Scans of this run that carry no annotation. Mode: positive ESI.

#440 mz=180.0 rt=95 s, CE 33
<p m="132.2" h="11"/>; <p m="133.0" h="29"/>; <p m="134.1" h="21"/>; <p m="135.1" h="4"/>; <p m="147.9" h="4"/>; <p m="161.1" h="5"/>; <p m="162.2" h="11"/>; <p m="163.0" h="100"/>; <p m="180.1" h="2"/>

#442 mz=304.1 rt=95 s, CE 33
<p m="111.1" h="2"/>; <p m="133.0" h="3"/>; <p m="199.0" h="19"/>; <p m="285.2" h="3"/>; <p m="286.8" h="100"/>

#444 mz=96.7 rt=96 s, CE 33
<p m="79.0" h="1"/>; <p m="97.0" h="100"/>

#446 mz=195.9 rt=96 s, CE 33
<p m="148.1" h="2"/>; <p m="163.2" h="24"/>; <p m="163.9" h="100"/>; <p m="177.0" h="7"/>; <p m="178.0" h="8"/>; <p m="179.0" h="6"/>; <p m="181.8" h="4"/>

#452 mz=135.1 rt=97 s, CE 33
<p m="88.9" h="100"/>; <p m="135.1" h="10"/>

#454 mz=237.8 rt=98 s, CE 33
<p m="72.0" h="28"/>; <p m="83.9" h="4"/>; <p m="85.9" h="2"/>; <p m="129.1" h="5"/>; <p m="130.1" h="5"/>; <p m="147.1" h="20"/>; <p m="163.0" h="3"/>; <p m="185.0" h="51"/>; <p m="186.2" h="6"/>; <p m="213.2" h="100"/>; <p m="214.2" h="12"/>; <p m="219.4" h="6"/>; <p m="220.3" h="11"/>; <p m="221.1" h="3"/>; <p m="226.1" h="6"/>; <p m="229.0" h="6"/>

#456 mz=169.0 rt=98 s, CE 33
<p m="122.9" h="26"/>; <p m="151.9" h="100"/>

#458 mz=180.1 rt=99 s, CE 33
<p m="132.0" h="10"/>; <p m="132.9" h="55"/>; <p m="133.9" h="56"/>; <p m="135.1" h="12"/>; <p m="136.9" h="2"/>; <p m="145.0" h="4"/>; <p m="148.0" h="8"/>; <p m="151.2" h="2"/>; <p m="152.1" h="2"/>; <p m="161.1" h="8"/>; <p m="162.2" h="22"/>; <p m="163.1" h="100"/>; <p m="180.1" h="7"/>

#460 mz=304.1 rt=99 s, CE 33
<p m="111.0" h="2"/>; <p m="199.1" h="18"/>; <p m="285.2" h="4"/>; <p m="286.8" h="100"/>

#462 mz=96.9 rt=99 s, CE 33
<p m="54.9" h="1"/>; <p m="96.8" h="100"/>

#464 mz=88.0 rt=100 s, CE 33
<p m="70.9" h="1"/>; <p m="88.0" h="100"/>

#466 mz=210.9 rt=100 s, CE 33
<p m="88.0" h="4"/>; <p m="174.8" h="7"/>; <p m="177.8" h="9"/>; <p m="193.0" h="100"/>; <p m="193.9" h="5"/>

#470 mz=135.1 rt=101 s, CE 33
<p m="88.9" h="100"/>; <p m="134.9" h="11"/>

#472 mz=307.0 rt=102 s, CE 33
<p m="130.0" h="3"/>; <p m="220.0" h="100"/>

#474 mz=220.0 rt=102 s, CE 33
<p m="88.0" h="7"/>; <p m="111.8" h="4"/>; <p m="129.9" h="100"/>; <p m="161.9" h="4"/>; <p m="202.1" h="3"/>

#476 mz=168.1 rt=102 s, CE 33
<p m="151.0" h="100"/>

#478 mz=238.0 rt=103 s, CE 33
<p m="88.0" h="100"/>

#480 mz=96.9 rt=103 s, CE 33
<p m="78.9" h="1"/>; <p m="96.9" h="100"/>

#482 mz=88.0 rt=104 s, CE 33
<p m="70.9" h="1"/>; <p m="87.9" h="100"/>

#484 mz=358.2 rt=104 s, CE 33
<p m="145.0" h="4"/>; <p m="162.9" h="10"/>; <p m="208.9" h="32"/>; <p m="217.0" h="4"/>; <p m="226.1" h="2"/>; <p m="241.1" h="2"/>; <p m="258.9" h="25"/>; <p m="277.0" h="6"/>; <p m="295.1" h="100"/>; <p m="304.7" h="6"/>; <p m="340.0" h="2"/>; <p m="340.9" h="12"/>

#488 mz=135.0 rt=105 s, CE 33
<p m="89.0" h="100"/>; <p m="134.9" h="13"/>

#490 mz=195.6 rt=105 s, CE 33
<p m="88.9" h="2"/>; <p m="153.1" h="5"/>; <p m="163.2" h="38"/>; <p m="163.9" h="100"/>; <p m="177.1" h="13"/>; <p m="178.0" h="11"/>; <p m="179.1" h="4"/>; <p m="181.8" h="5"/>

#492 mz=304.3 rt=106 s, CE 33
<p m="199.0" h="16"/>; <p m="285.5" h="5"/>; <p m="286.9" h="100"/>

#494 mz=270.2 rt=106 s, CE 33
<p m="253.0" h="100"/>

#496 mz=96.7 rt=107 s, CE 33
<p m="69.0" h="1"/>; <p m="96.9" h="100"/>

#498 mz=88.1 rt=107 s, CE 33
<p m="70.9" h="1"/>; <p m="87.9" h="100"/>

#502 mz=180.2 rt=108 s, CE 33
<p m="123.2" h="3"/>; <p m="132.0" h="10"/>; <p m="133.0" h="73"/>; <p m="133.9" h="88"/>; <p m="135.0" h="15"/>; <p m="146.9" h="2"/>; <p m="147.9" h="7"/>; <p m="149.0" h="2"/>; <p m="151.1" h="4"/>; <p m="161.1" h="9"/>; <p m="162.2" h="19"/>; <p m="163.1" h="100"/>; <p m="180.2" h="3"/>

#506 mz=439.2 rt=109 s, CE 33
<p m="174.0" h="11"/>; <p m="220.0" h="100"/>

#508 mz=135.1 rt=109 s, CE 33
<p m="89.0" h="100"/>; <p m="135.0" h="15"/>

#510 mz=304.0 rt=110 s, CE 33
<p m="141.0" h="2"/>; <p m="185.0" h="3"/>; <p m="199.1" h="22"/>; <p m="229.2" h="3"/>; <p m="285.3" h="4"/>; <p m="286.2" h="15"/>; <p m="286.9" h="100"/>

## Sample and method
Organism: Nicotiana tabacum
Material: leaf
Method: LC-MS positive ion mode, Thermo LTQ
Strain: White Burley
Study: M-CMV infected Nicotiana tabacum
